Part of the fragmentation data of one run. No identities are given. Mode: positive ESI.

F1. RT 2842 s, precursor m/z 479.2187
M/Z        rel. int.
479.2135   100
190.1216   43
124.9372   37
202.9352   37
444.2628   37
338.2101   34
258.1857   34
314.1638   34
142.9404   30
194.9647   30
313.0933   30
198.9764   28
439.3894   28
461.2042   28
476.5125   27
381.3026   26
268.1708   26
307.1894   25
298.9441   24
339.2787   24
463.8238   24
409.1796   24
462.2108   24
461.2874   23
461.3733   23
477.3220   23
275.2636   22
373.1462   22
457.2694   21
466.4140   21
255.1199   20
409.3365   20

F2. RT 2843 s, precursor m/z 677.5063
M/Z        rel. int.
677.5087   100
675.4699   50
226.9571   41
167.9750   40
538.4958   37
611.2424   37
590.4590   36
675.5319   34
477.1904   26
205.1392   26
659.5670   25
180.8909   25
300.7276   25
379.2474   23
615.5219   23
473.3318   23
176.9942   22
435.2990   22
501.2167   22
474.9528   21
260.0600   21
514.2792   21
291.2281   20
591.6251   20
655.4371   20
673.4567   20
217.1196   20
246.9916   20
285.2462   20
610.6330   20
340.1143   19
545.2045   19
629.2878   19
637.4195   19
594.5435   19
610.5003   19

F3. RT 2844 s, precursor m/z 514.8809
M/Z        rel. int.
198.9763   100
513.2551   93
421.2049   44
242.9269   33
381.2915   23
449.3885   19
124.9326   15
136.0803   15
308.6890   15
513.3596   15
74.0610    14
286.8799   14
106.9499   13
378.9020   12
512.3813   12
437.1113   12
444.2748   12
130.9637   12
300.6751   12
296.2095   11
199.9657   11
385.8150   11
119.0009   11
422.2734   11
207.0970   11
362.9148   11
362.9451   11
415.2341   11
475.3274   10
108.9497   10
300.9820   10
379.1110   10
325.1191   10
403.2154   10

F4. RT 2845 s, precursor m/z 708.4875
M/Z        rel. int.
639.5002   100
640.4969   77
226.9486   32
371.1518   30
642.5117   27
708.4846   26
641.5037   25
705.4958   25
184.0718   24
644.5381   23
706.5613   23
705.5681   22
423.1986   21
270.9819   20
637.5453   20
174.9369   19
186.1299   18
233.0748   18
158.9632   18
226.8932   18
265.2419   17
439.1646   17
490.9134   17
663.4517   17
698.5549   17
704.6000   17
641.4651   17
356.2533   16
401.2147   16
630.4658   16
661.5553   16
362.9083   16
564.5532   16
584.3832   16
638.1608   16
243.9418   16

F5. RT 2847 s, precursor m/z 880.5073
M/Z        rel. int.
794.4999   100
793.4781   91
880.5108   78
430.9146   65
878.4794   65
610.5029   62
184.0692   60
793.4698   57
878.5305   53
680.4297   52
877.6144   52
794.4599   51
876.6545   50
126.9858   47
770.7668   42
656.8915   42
446.8922   41
501.2297   40
236.0448   37
294.9296   37
397.4057   36
509.2195   36
792.4572   36
699.5108   35
232.9046   35
242.9225   35
844.7576   35
541.2258   34
605.8885   34
855.1400   34
208.0180   33
369.1715   32
811.6210   32
627.5558   32
845.2431   32
499.1662   30

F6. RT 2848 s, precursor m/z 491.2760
M/Z        rel. int.
489.3387   100
176.9893   90
226.9493   84
251.0345   68
299.2562   64
476.4721   63
217.1571   61
136.1128   57
445.2680   57
120.9655   56
158.9635   55
162.9513   53
126.0678   52
270.1143   52
488.3713   52
115.0325   50
480.3865   50
90.9780    48
106.9561   48
251.0433   47
399.2184   47
468.9153   47
144.9344   46
202.1303   45
226.9703   45
98.9123    44
298.8951   44
181.0964   43
309.1398   43
453.3732   43
477.1712   43
195.0006   42
222.9056   42
376.9112   42
454.3814   42
480.3482   42

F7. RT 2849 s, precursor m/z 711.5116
M/Z        rel. int.
640.5067   100
226.9507   81
698.5450   69
643.5077   57
709.4583   57
639.4949   53
709.5233   50
644.5339   45
708.4617   45
709.5493   44
711.5218   44
264.2769   42
641.5124   42
501.1979   41
708.1397   39
216.9199   38
645.4249   37
232.9526   36
304.9934   36
493.2717   36
195.1169   35
479.2975   34
629.1314   34
634.9302   34
230.9116   33
551.5123   32
198.9827   31
337.2335   31
680.8866   31
300.9785   31
441.2282   31
470.3934   31
505.8622   31
643.5924   31
350.2428   30
414.0234   30

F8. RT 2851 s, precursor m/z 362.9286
M/Z        rel. int.
226.9488   100
158.9612   55
228.9540   33
361.1949   23
201.1252   23
229.1948   21
227.9442   20
223.1009   20
330.1605   20
341.1142   20
361.2605   20
265.0977   19
90.9986    18
215.0694   17
219.1153   17
161.1814   16
128.9594   15
159.9794   15
359.2523   13
348.1164   12
298.0560   11
227.1270   11
289.9417   11
159.0803   8
340.3287   3

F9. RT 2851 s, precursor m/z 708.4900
M/Z        rel. int.
639.4957   100
640.4949   80
226.9517   60
582.4429   42
371.1467   41
705.4914   39
643.5184   36
641.4969   35
304.9161   33
705.5930   33
655.9781   31
569.2319   29
188.9990   28
292.2623   28
466.9095   28
456.3360   28
588.7909   28
643.1012   28
228.9510   27
312.9930   27
515.2278   27
232.8972   26
325.1933   26
525.0552   26
671.0516   26
430.7683   26
634.6827   26
401.2719   25
552.2225   25
618.8082   25
699.5125   25
133.1041   25
645.3875   25
158.9675   24
167.9843   24
414.8357   24

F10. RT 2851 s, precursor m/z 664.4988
M/Z        rel. int.
664.5005   100
523.4641   97
594.5038   95
597.2361   71
661.4586   55
599.2585   51
198.9751   50
662.4794   49
641.6548   44
351.6647   40
599.2929   39
635.4443   38
287.0002   37
522.4613   36
604.3953   36
121.1029   35
522.3931   35
525.2147   34
595.3759   34
425.3175   34
599.7846   34
593.5191   33
529.2462   32
567.7669   32
233.1340   32
135.0103   31
226.9524   31
660.6327   31
158.9550   30
261.9441   30
411.2472   30
662.1855   30
324.1937   29
341.0958   29
420.1703   29
524.4493   29

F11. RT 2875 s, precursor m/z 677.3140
M/Z        rel. int.
596.2704   100
651.2662   96
627.2847   75
610.2296   69
538.5231   62
577.2567   58
629.2437   58
507.0385   56
529.2872   56
652.2692   56
405.3218   55
627.2445   55
483.2754   52
536.7298   52
517.2350   51
655.4142   51
449.2582   50
495.2427   50
653.2581   50
178.1594   49
195.0695   49
218.9627   49
673.2697   48
230.1807   47
530.2886   47
425.3881   46
569.2567   46
614.4348   46
651.1299   46
360.8792   46
507.2758   46
641.2683   46
646.2665   46
187.1016   45
195.9592   45
480.2639   45

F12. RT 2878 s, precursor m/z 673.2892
M/Z        rel. int.
650.2680   100
668.2975   55
652.2761   49
627.2484   47
583.2717   39
636.2485   39
529.2868   33
651.2770   33
521.3045   32
628.2427   31
633.3328   29
536.0027   27
539.8951   27
606.0114   27
670.2899   27
493.2582   26
547.2329   25
591.2284   25
622.9422   25
654.2721   25
583.2410   24
651.9680   24
618.2463   23
619.9879   23
670.7755   23
272.1114   23
631.1728   23
473.0147   22
475.2315   22
632.2723   22
187.1099   22
449.2882   22
527.2809   22
530.6301   22
671.1309   22
475.7345   21

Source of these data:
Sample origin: Mus musculus
Mass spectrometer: maXis
Study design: Mass spectrometry of mouse samples from a maternal immune stimulation model of autism. Samples cover feces, intestine, cecum, brain and serum, plus plant feed and control runs.
Run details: material: feces
Data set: Autism MIA mouse model 20140808
Accession: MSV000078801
